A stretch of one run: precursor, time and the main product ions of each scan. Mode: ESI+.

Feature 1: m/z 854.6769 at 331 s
149.0233 20.8; 167.0340 6.8; 261.1493 4.0; 279.1585 8.5; 391.2837 100.0; 408.3111 3.1;
429.3731 31.5; 447.3426 2.1; 447.3840 2.7; 464.4012 2.1; 577.5181 47.7; 837.5506 5.3;
854.6785 3.9

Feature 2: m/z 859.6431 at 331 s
413.2655 100.0; 469.3640 16.9; 799.5276 3.8; 859.6335 42.1

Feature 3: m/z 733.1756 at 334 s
89.0597 2.1; 133.0861 4.8; 177.1119 2.7; 184.0727 2.5; 265.2525 2.5; 283.1744 2.1;
309.2794 77.4; 310.2815 4.7; 331.1796 2.1; 371.2253 2.0; 415.2522 1.8; 432.2866 2.4;
540.4673 2.1; 551.2787 1.7; 615.1774 8.3; 616.1748 2.3; 652.5040 3.0; 721.8034 1.8;
721.8285 1.8; 727.5057 26.8; 727.8365 2.3; 733.1788 100.0

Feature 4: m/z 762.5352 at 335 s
133.0840 2.3; 184.0738 19.3; 185.0729 2.1; 219.1771 6.6; 283.1739 3.6; 309.2788 39.8;
310.2845 2.0; 310.3047 1.6; 413.2699 3.0; 429.3659 4.9; 444.2165 1.6; 472.7820 1.6;
541.4939 1.7; 621.4850 2.2; 647.5132 9.0; 675.5349 3.2; 689.5530 2.0; 701.9938 7.9;
704.5159 4.3; 704.5498 5.2; 714.5375 8.6; 731.5073 4.0; 731.5338 4.9; 732.5399 2.5;
745.4862 3.6; 745.5406 7.6; 756.8579 10.7; 762.5281 100.0

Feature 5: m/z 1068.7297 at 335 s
133.0865 0.6; 309.2792 12.2; 353.3050 0.6; 419.2275 0.5; 711.5422 0.6; 723.5382 1.1;
724.5482 0.8; 1060.2231 8.4; 1060.7186 0.5; 1065.3114 0.7; 1068.7356 100.0

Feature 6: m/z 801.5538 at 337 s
203.1432 5.5; 219.1735 100.0; 728.4620 4.8; 784.5228 26.8; 801.5454 53.1

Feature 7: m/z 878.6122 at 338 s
133.0849 1.2; 184.0724 1.7; 219.1756 4.0; 239.1460 1.1; 252.2698 1.1; 264.2681 5.6;
272.2580 1.2; 307.2632 7.1; 309.2727 5.3; 331.1701 1.5; 415.2743 0.8; 431.3513 1.5;
459.3517 0.9; 503.4040 0.9; 506.5004 2.2; 518.4891 12.4; 520.5230 1.2; 536.5046 26.5;
554.5154 4.2; 601.5135 7.9; 698.5615 4.1; 716.5429 1.2; 818.5414 2.2; 860.6049 34.8;
861.5726 1.0; 870.0977 9.3; 878.6116 100.0

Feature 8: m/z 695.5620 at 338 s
86.0969 0.8; 309.2796 0.7; 482.4946 3.5; 488.4697 0.8; 512.5047 14.3; 580.4983 0.9;
580.5406 10.1; 608.4667 0.6; 635.1872 1.2; 636.4915 27.5; 677.5165 0.9; 678.5107 1.3;
693.3531 1.7; 695.5644 100.0

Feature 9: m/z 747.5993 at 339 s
184.0740 49.7; 309.2805 3.2; 689.5574 40.1; 729.4892 1.7; 729.5814 5.2; 747.5984 100.0

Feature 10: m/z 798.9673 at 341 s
113.1320 6.8; 113.1387 4.5; 121.0307 6.3; 149.0239 35.1; 167.0351 16.5; 184.0707 26.4;
279.1626 3.6; 352.3600 38.9; 391.2642 30.1; 391.2827 100.0; 723.5296 11.5

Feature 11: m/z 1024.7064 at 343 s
133.0868 0.9; 177.1116 0.5; 309.2788 15.6; 310.2798 0.5; 353.3047 0.6; 520.5078 1.3;
627.5291 0.8; 1006.6716 1.8; 1007.6646 0.6; 1016.1990 8.6; 1016.6857 0.6; 1016.7220 0.8;
1021.4243 1.0; 1024.7059 100.0

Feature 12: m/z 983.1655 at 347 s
133.0873 0.7; 219.1744 1.8; 309.2799 12.0; 310.2844 3.0; 311.2890 1.1; 553.4261 0.6;
613.4318 0.5; 701.5014 0.8; 923.5233 1.8; 974.1911 0.6; 974.6677 11.0; 980.0034 0.9;
983.1712 100.0

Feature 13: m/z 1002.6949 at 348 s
133.0865 0.8; 309.2796 15.8; 353.3058 0.5; 985.6682 0.5; 994.1837 9.9; 994.6884 0.9;
999.5106 0.7; 1002.6975 100.0

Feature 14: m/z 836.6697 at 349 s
165.0908 48.8; 179.1090 2.0; 309.2805 2.2; 310.2801 2.4; 429.3718 59.1; 446.3992 9.3;
651.5323 100.0; 653.6005 2.5; 819.5635 3.9; 836.6761 32.3

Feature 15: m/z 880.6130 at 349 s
264.2695 5.2; 265.2704 4.0; 309.2800 4.8; 490.4220 3.4; 503.5045 4.0; 520.5062 12.5;
521.5131 28.1; 538.5255 2.2; 539.5201 7.0; 603.5336 100.0; 845.6151 51.9; 863.6246 87.8;
872.1183 4.2; 880.6129 51.8

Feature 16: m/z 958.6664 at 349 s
133.0859 0.9; 309.2797 19.6; 310.2846 0.5; 353.3079 0.7; 950.1569 12.1; 950.6592 1.2;
955.6004 0.9; 958.6699 100.0

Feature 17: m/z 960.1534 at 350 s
133.0874 5.6; 309.2799 100.0; 310.2820 57.4; 311.2834 10.6; 335.2957 3.9; 943.1561 3.9;
951.1608 15.1; 951.6085 6.5; 951.6568 72.1; 957.0930 5.6; 957.1315 5.8

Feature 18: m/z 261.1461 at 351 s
98.9760 100.0; 99.9791 5.1; 141.0015 12.1; 158.9949 21.4; 159.0288 34.2; 159.9958 47.2;
160.0377 21.4; 222.7968 20.3; 222.9022 20.3; 227.1785 35.8

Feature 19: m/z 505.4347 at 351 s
59.0627 48.5; 135.0800 1.1; 163.1099 2.2; 165.0896 6.7; 181.0856 1.3; 205.1268 1.7;
233.1560 1.1; 403.3547 1.9; 429.3463 1.4; 429.3736 7.8; 447.3814 30.2; 505.4350 100.0

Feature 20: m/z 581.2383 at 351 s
224.0711 4.9; 226.0694 2.4; 229.1005 4.9; 241.0962 31.6; 253.0874 3.9; 253.0986 5.2;
283.1084 100.0; 295.0952 7.0; 295.1143 9.1; 297.1258 2.8; 372.9819 3.1; 537.2307 3.8;
537.2469 11.3; 581.2394 64.6

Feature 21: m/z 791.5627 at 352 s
125.0067 2.4; 184.0748 38.6; 185.0743 7.3; 307.2603 5.7; 309.2818 10.1; 310.2888 3.8;
369.3519 4.1; 606.5601 4.0; 628.4422 5.4; 650.5194 2.7; 703.5526 2.9; 703.5913 19.5;
704.5799 100.0; 709.6001 5.7; 725.5485 4.3; 783.0222 4.5; 783.0426 13.5; 791.5633 36.2

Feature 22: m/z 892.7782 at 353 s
133.0847 5.2; 165.0912 4.4; 265.2474 3.7; 283.1641 2.2; 287.1489 3.2; 307.2734 2.1;
309.2799 100.0; 310.2826 5.1; 331.1729 3.4; 375.1969 2.8; 419.2296 2.7; 429.3836 3.1;
441.3617 4.2; 463.2549 2.6; 507.2820 3.1; 551.4012 2.6; 727.4926 2.8; 740.5161 2.2;
824.5111 2.7; 875.5809 2.3; 884.1200 47.4; 884.6173 6.9; 889.7604 2.8; 889.8105 2.4

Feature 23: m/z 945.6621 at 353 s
133.0852 1.1; 221.1378 1.0; 239.1458 3.0; 283.2627 4.3; 309.2813 18.0; 313.1694 1.2;
321.2836 1.2; 353.3097 1.6; 503.3925 1.2; 520.4158 3.3; 520.5172 1.2; 551.3842 1.2;
656.4327 0.9; 693.0278 3.2; 703.5787 0.9; 722.5541 44.0; 723.0505 7.1; 750.5567 0.9;
825.5318 1.0; 865.5184 4.4; 883.5417 1.5; 885.5083 2.6; 885.5549 3.7; 937.1097 1.6;
937.1500 13.4; 945.6642 100.0

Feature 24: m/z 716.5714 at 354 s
125.0020 1.5; 184.0729 40.4; 185.0780 6.1; 252.2720 1.7; 264.2673 9.4; 506.4969 1.1;
518.4777 5.2; 518.4993 2.9; 520.5095 5.1; 536.4796 3.2; 536.5061 8.5; 543.4878 1.1;
543.5112 0.9; 601.4734 0.9; 601.5122 11.1; 631.0058 1.2; 669.4669 1.3; 687.0165 1.3;
698.5534 28.5; 699.4894 1.0; 703.5519 1.9; 703.5706 3.7; 703.6038 1.5; 704.5841 3.6;
705.5641 3.1; 705.5802 1.1; 706.5946 2.4; 716.5720 100.0

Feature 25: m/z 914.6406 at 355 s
133.0851 1.2; 177.1123 0.8; 283.1725 0.5; 309.2788 24.9; 310.2828 0.6; 331.1808 0.7;
375.2009 0.8; 419.2260 0.5; 637.5610 0.6; 639.4362 0.5; 906.1341 14.0; 911.7462 0.7;
914.6416 100.0

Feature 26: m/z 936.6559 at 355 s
133.0860 1.1; 283.1736 0.5; 309.2796 20.7; 331.1751 1.0; 335.2917 0.6; 441.3705 1.0;
564.4431 0.5; 725.5574 0.8; 919.6110 0.8; 928.1392 10.8; 928.6423 0.6; 933.6689 1.1;
936.6565 100.0

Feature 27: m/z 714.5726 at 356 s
184.0738 45.4; 287.2364 4.7; 313.2752 4.8; 393.2365 3.4; 502.4966 2.5; 542.4924 22.2;
573.4857 3.4; 599.5054 42.4; 666.4852 42.5; 685.0425 2.3; 697.4767 7.1; 703.5706 100.0;
704.5883 2.3

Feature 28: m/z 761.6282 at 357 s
184.0735 31.6; 703.5738 100.0

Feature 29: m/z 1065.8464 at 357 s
184.0734 15.4; 542.4910 3.2; 666.4830 11.7; 703.5764 100.0; 704.5789 4.1; 714.5706 2.4;
725.5577 70.5; 726.5654 3.2; 1065.8472 65.5

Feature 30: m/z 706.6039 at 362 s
124.9998 2.8; 184.0732 100.0; 185.0765 45.9; 186.0778 38.5; 187.0807 5.2; 688.5714 4.3

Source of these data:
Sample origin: Homo sapiens
Run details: clinical group: Coats disease
Title: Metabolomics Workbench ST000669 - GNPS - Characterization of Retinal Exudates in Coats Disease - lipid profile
